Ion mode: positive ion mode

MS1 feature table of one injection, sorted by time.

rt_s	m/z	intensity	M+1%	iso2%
450	169.977	2.0e1	-	-
451	123.120	1.9e1	-	-
451	111.989	1.6e1	-	-
451	105.075	1.3e1	-	-
451	510.152	5.6e1	-	-
451	283.052	4.9e1	-	-
451	211.126	3.3e1	-	-
452	323.066	8.2e1	-	-
453	154.985	1.6e1	-	-
453	612.238	6.4e1	-	-
453	130.967	4.5e1	-	-
455	267.058	5.8e1	-	-
455	596.245	4.7e1	-	-
455	1046.542	3.6e1	-	-
455	736.320	3.3e1	-	-
455	700.369	2.6e1	-	-
455	139.070	1.3e1	-	-
455	135.119	8.5e1	-	-
455	1045.552	6.8e1	49	-
455	710.344	6.5e1	58	-
455	589.405	6.5e1	-	-
455	723.347	5.9e1	-	-
455	362.273	5.9e1	-	-
455	696.334	5.5e1	-	-
455	590.397	2.9e1	-	-
455	107.088	2.7e1	-	-
455	525.342	2.0e1	-	-
455	384.151	1.9e1	-	-
455	330.242	1.8e1	-	-
455	1463.833	1.5e1	-	-
455	314.232	1.4e1	-	-
456	167.141	7.3e1	-	-
456	151.113	7.3e1	-	-
456	179.139	6.4e1	-	-
456	1100.456	6.1e1	-	-
456	1044.535	5.3e1	-	-
456	214.150	3.0e1	-	-
456	125.100	2.4e1	-	-
456	197.137	2.1e1	-	-
456	109.102	2.0e1	-	-
456	117.070	1.5e1	-	-
457	426.145	4.4e1	-	-
457	612.251	6.4e1	-	-
458	165.127	4.6e1	-	-
458	115.969	1.7e1	-	-
458	186.957	3.1e1	-	-
458	323.071	2.2e1	-	-
458	1464.121	1.4e1	-	-
459	186.953	2.7e1	-	-
459	427.173	1.6e1	-	-
460	598.269	7.3e1	-	-
460	600.272	3.1e1	-	-
460	112.017	2.6e1	-	-
460	497.178	1.5e1	-	-
461	569.322	1.7e1	-	-
461	547.106	1.3e1	-	-
461	452.189	6.1e1	-	-
461	480.200	6.0e1	-	-
461	273.070	5.6e1	-	-
461	215.157	3.3e1	-	-
461	488.209	2.0e1	-	-
461	720.297	2.0e1	-	-
462	119.089	7.8e1	-	-
462	137.130	7.7e1	-	-
462	135.118	6.4e1	-	-
462	536.116	2.4e1	-	-
462	107.091	1.8e1	-	-
462	491.196	1.3e1	-	-
462	105.074	4.4e1	-	-
462	121.105	4.0e1	-	-
462	718.315	1.6e1	-	-
464	566.266	2.9e1	-	-
465	154.987	1.4e1	-	-
465	100.512	1.9e1	-	-
466	128.951	4.0e1	-	-
467	158.002	4.2e1	-	-
467	139.990	1.3e1	-	-
468	111.989	2.4e1	-	-
469	102.018	2.0e1	-	-
469	853.090	1.3e1	-	-
471	156.968	1.5e1	-	-
473	113.968	6.4e1	-	-
473	154.992	1.5e1	-	-
474	171.990	1.5e1	-	-
474	130.011	2.0e1	-	-
474	143.968	1.5e1	-	-
475	257.215	8.1e1	-	-
475	602.310	7.4e1	-	-
475	505.242	5.7e1	-	-
475	680.215	4.6e1	-	-
475	679.217	3.7e1	-	-
475	102.020	1.6e1	-	-
476	641.198	2.5e1	-	-
476	111.987	2.0e1	-	-
476	514.246	1.8e1	-	-
477	111.024	7.7e1	-	-
477	513.252	4.9e1	-	-
477	302.247	3.1e1	-	-
477	640.192	2.6e1	-	-
477	169.981	1.9e1	-	-
477	309.194	1.8e1	-	-
477	547.247	5.2e1	-	-
477	636.175	4.3e1	-	-
478	299.223	3.8e1	-	-
479	130.969	6.1e1	-	-
480	130.013	2.2e1	-	-
480	159.966	1.3e1	-	-
482	111.522	1.5e1	-	-
482	128.954	5.5e1	-	-
483	182.975	1.8e1	-	-
484	112.962	1.5e1	-	-
485	301.244	3.4e1	-	-
485	100.512	1.9e1	-	-
485	158.003	3.6e1	-	-
485	171.995	2.1e1	-	-
486	112.971	1.3e1	-	-
487	154.989	1.5e1	-	-
488	169.977	1.7e1	-	-
488	241.873	1.4e1	-	-
488	186.955	4.5e1	-	-
488	100.513	1.8e1	-	-
491	171.993	1.4e1	-	-
492	112.019	3.9e1	-	-
492	110.022	2.6e1	-	-
493	128.953	5.9e1	-	-
493	112.019	3.7e1	-	-
493	141.962	4.2e1	17	-
494	112.962	1.4e1	-	-
495	275.189	1.5e1	-	-
496	111.523	1.3e1	-	-
497	139.991	1.8e1	-	-
498	228.188	7.0e1	20	-
498	115.966	2.1e1	-	-
498	211.154	2.0e1	-	-
499	186.951	3.8e1	-	-
499	154.992	2.1e1	-	-
500	139.986	1.8e1	-	-
500	143.961	1.4e1	-	-
501	158.006	2.9e1	-	-
501	111.527	1.4e1	-	-
502	159.966	1.3e1	-	-
503	141.965	4.1e1	-	-
503	154.997	2.2e1	-	-
504	111.988	2.2e1	-	-
505	115.970	1.6e1	-	-
505	171.992	1.5e1	-	-
505	130.012	2.3e1	-	-
506	158.001	3.5e1	-	-
506	228.185	1.5e1	-	-
507	497.279	2.2e1	-	-
507	154.989	1.4e1	-	-
508	139.990	1.8e1	-	-
508	186.958	3.9e1	-	-
511	265.093	4.7e1	-	-
511	110.022	2.4e1	-	-
512	139.995	1.7e1	-	-
512	311.212	1.5e1	-	-
513	128.954	5.2e1	-	-
513	141.961	4.5e1	-	-
516	387.157	3.7e1	-	-
516	186.953	3.7e1	-	-
516	432.212	2.7e1	-	-
518	100.512	2.3e1	-	-
518	102.022	1.8e1	-	-
519	115.967	2.0e1	-	-
520	265.094	5.6e1	-	-
521	143.966	1.3e1	-	-
523	130.011	1.9e1	-	-
524	128.957	4.9e1	-	-
524	139.988	1.5e1	-	-
525	102.018	1.7e1	-	-
525	112.963	1.6e1	-	-
526	111.986	1.9e1	-	-
526	141.959	4.1e1	-	-
527	115.971	1.6e1	-	-
528	110.021	2.5e1	-	-
528	128.955	5.0e1	-	-
528	112.019	4.5e1	-	-
528	139.992	1.3e1	-	-
529	158.004	4.6e1	-	-
529	100.514	1.9e1	-	-
529	241.882	1.6e1	-	-
529	130.010	2.3e1	-	-
530	141.963	4.6e1	-	-
531	111.989	2.0e1	-	-
531	158.001	3.4e1	-	-
532	139.989	1.7e1	-	-
532	171.994	1.6e1	-	-
532	100.511	1.5e1	-	-
533	115.971	1.7e1	-	-
533	275.192	7.8e1	-	-
534	186.958	4.4e1	-	-
534	159.966	1.3e1	-	-
535	158.004	3.3e1	-	-
535	288.278	3.2e1	-	-
535	111.991	1.8e1	-	-
536	100.514	1.9e1	-	-
537	102.018	1.6e1	-	-
539	128.955	4.6e1	-	-
539	102.022	1.4e1	-	-
540	297.231	2.2e1	-	-
541	279.224	3.1e1	-	-
542	111.526	1.7e1	-	-
545	811.239	3.2e1	-	-
545	129.056	3.0e1	-	-
546	488.228	5.0e1	-	-
546	119.050	2.4e1	-	-
546	440.058	2.3e1	-	-
546	127.042	1.8e1	-	-
546	488.235	5.7e1	-	-
546	725.160	3.2e1	-	-
546	390.168	3.0e1	-	-
546	321.031	2.6e1	-	-
546	355.088	2.4e1	-	-
546	282.087	2.1e1	-	-
547	475.217	7.0e1	-	-
547	487.076	6.1e1	-	-
547	147.064	4.7e1	-	-
547	724.155	4.1e1	-	-
547	468.222	1.5e1	-	-
547	366.020	3.1e1	-	-
548	489.076	3.8e1	-	-
548	288.278	6.4e1	-	-
549	139.993	2.2e1	-	-
549	141.961	2.9e1	-	-
550	128.955	4.5e1	7	-
550	391.268	2.2e1	-	-
551	158.005	3.4e1	-	-
551	143.963	2.0e1	-	-
553	418.202	5.1e1	-	-
554	130.970	4.7e1	-	-
555	277.170	5.2e1	-	-
555	141.958	3.5e1	-	-
555	158.001	2.9e1	-	-
556	169.978	1.5e1	-	-
557	141.963	4.0e1	-	-
558	115.971	2.0e1	-	-
559	111.987	2.3e1	-	-
561	186.952	3.5e1	-	-
561	169.974	1.4e1	-	-
563	128.954	5.3e1	-	-
563	102.018	1.7e1	-	-
564	288.281	3.7e1	-	-
564	171.991	1.4e1	-	-
565	154.988	2.0e1	-	-
565	145.943	1.4e1	-	-
566	111.523	1.9e1	-	-
567	141.963	4.5e1	-	-
568	143.960	1.6e1	-	-
570	158.002	3.3e1	-	-
571	111.987	2.0e1	-	-
572	100.513	2.2e1	-	-
574	275.190	4.9e1	-	-
575	182.977	1.8e1	-	-
576	184.982	1.4e1	-	-
577	112.519	1.3e1	-	-
577	128.955	5.5e1	-	-
578	115.964	1.9e1	-	-
578	130.008	1.3e1	-	-
578	111.986	1.7e1	-	-
579	128.951	3.5e1	-	-
581	115.973	1.6e1	-	-
583	141.963	4.3e1	-	-
584	130.012	2.2e1	-	-
586	115.967	1.6e1	-	-
588	112.962	1.4e1	-	-
588	182.978	1.4e1	-	-
588	154.992	1.5e1	-	-
589	186.954	4.0e1	-	-
589	128.953	3.9e1	-	-
589	102.017	1.4e1	-	-
590	115.968	2.1e1	-	-
592	158.005	2.8e1	-	-
592	139.986	2.1e1	-	-
593	186.958	5.2e1	-	-
593	128.956	4.5e1	-	-
598	387.173	5.2e1	-	-
600	141.958	3.1e1	-	-
601	141.963	4.0e1	-	-
604	437.170	5.9e1	34	-
604	128.958	3.9e1	-	-
604	140.998	1.4e1	-	-
605	446.223	8.2e1	-	-
605	128.954	3.7e1	-	-
605	158.003	3.5e1	-	-
605	119.089	1.5e1	-	-
605	110.019	2.4e1	-	-
606	139.990	2.9e1	-	-
606	112.020	6.0e1	-	-
606	139.988	2.6e1	-	-
606	130.009	1.8e1	-	-
607	154.990	1.7e1	-	-
608	184.980	2.0e1	-	-
609	141.960	4.4e1	-	-
609	130.969	4.1e1	-	-
609	115.969	2.2e1	-	-
610	338.226	5.3e1	-	-
610	297.229	2.8e1	-	-
610	347.280	2.5e1	-	-
610	241.874	1.4e1	-	-
610	135.118	5.6e1	-	-
610	338.220	4.1e1	-	-
610	191.177	3.9e1	-	-
611	107.091	1.4e1	-	-
612	335.208	1.7e1	-	-
612	110.023	3.3e1	-	-
612	115.971	2.0e1	-	-
613	1033.448	1.5e1	-	-
613	140.992	1.6e1	-	-
614	186.956	3.9e1	-	-
615	1032.421	3.3e1	-	-
616	112.019	6.1e1	-	-
616	139.989	2.6e1	-	-
616	135.118	8.1e1	-	-
616	382.248	6.5e1	-	-
616	191.175	5.4e1	-	-
616	341.253	4.7e1	-	-
616	376.285	4.3e1	-	-
616	332.267	1.7e1	-	-
616	107.086	1.4e1	-	-
617	297.228	5.1e1	-	-
618	151.100	2.2e1	-	-
618	779.232	3.4e1	-	-
618	593.209	2.8e1	-	-
618	286.108	1.6e1	-	-
619	367.623	8.3e1	-	-
619	1353.604	8.2e1	62	-
619	1381.059	6.6e1	114	-
619	1382.574	6.0e1	-	-
619	262.217	5.9e1	-	-
619	733.235	5.8e1	-	-
619	728.235	3.8e1	49	-
619	135.121	3.2e1	-	-
619	539.244	2.6e1	-	-
619	1069.369	2.0e1	-	-
619	229.137	1.7e1	-	-
619	1070.863	1.6e1	-	-
619	780.224	1.3e1	-	-
619	673.251	6.2e1	-	-
619	569.202	4.9e1	56	-
619	1408.524	4.9e1	-	-
619	285.110	3.0e1	-	-
619	1336.587	2.8e1	-	-
619	772.223	2.8e1	-	-
619	573.193	2.5e1	-	-
619	741.234	2.0e1	-	-
619	756.352	1.5e1	-	-
620	453.218	2.1e1	-	-
620	735.243	2.1e1	-	-
622	429.159	1.7e1	-	-
623	158.961	7.6e1	-	-
623	376.291	5.6e1	-	-
623	141.958	2.9e1	-	-
623	158.003	2.9e1	-	-
623	186.953	2.6e1	-	-
623	143.965	1.5e1	-	-
623	113.017	1.3e1	-	-
624	110.021	2.8e1	-	-
624	397.208	1.7e1	-	-
624	342.251	1.4e1	-	-
624	102.018	1.4e1	-	-
625	139.990	2.8e1	-	-
625	425.268	3.1e1	-	-
625	448.328	2.3e1	-	-
625	130.010	1.9e1	-	-
626	353.245	2.7e1	-	-
626	158.007	3.1e1	-	-
626	450.193	3.0e1	-	-
626	366.129	1.9e1	-	-
627	951.447	2.0e1	-	-
627	1032.436	1.8e1	62	-
627	115.969	1.5e1	-	-
627	113.017	1.4e1	-	-
627	128.953	3.9e1	-	-
627	111.987	1.5e1	-	-
629	520.488	3.0e1	-	-
629	542.225	2.7e1	-	-
629	181.123	2.1e1	-	-
629	213.141	1.9e1	-	-
629	412.187	5.7e1	-	-
629	546.238	5.1e1	-	-
629	545.234	4.1e1	-	-
629	620.205	1.6e1	-	-
630	617.194	5.2e1	-	-
630	520.873	3.2e1	-	-
630	184.070	2.2e1	-	-
630	333.136	2.0e1	-	-
630	335.245	4.9e1	-	-
630	277.610	2.0e1	-	-
631	154.981	1.4e1	-	-
632	165.991	1.3e1	-	-
632	110.025	2.9e1	-	-
633	111.523	1.9e1	-	-
634	130.966	2.5e1	-	-
635	367.625	4.8e1	-	-
635	426.233	4.4e1	-	-
635	1042.427	4.5e1	-	-
635	660.322	4.0e1	-	-
635	293.195	3.7e1	-	-
635	697.313	3.2e1	-	-
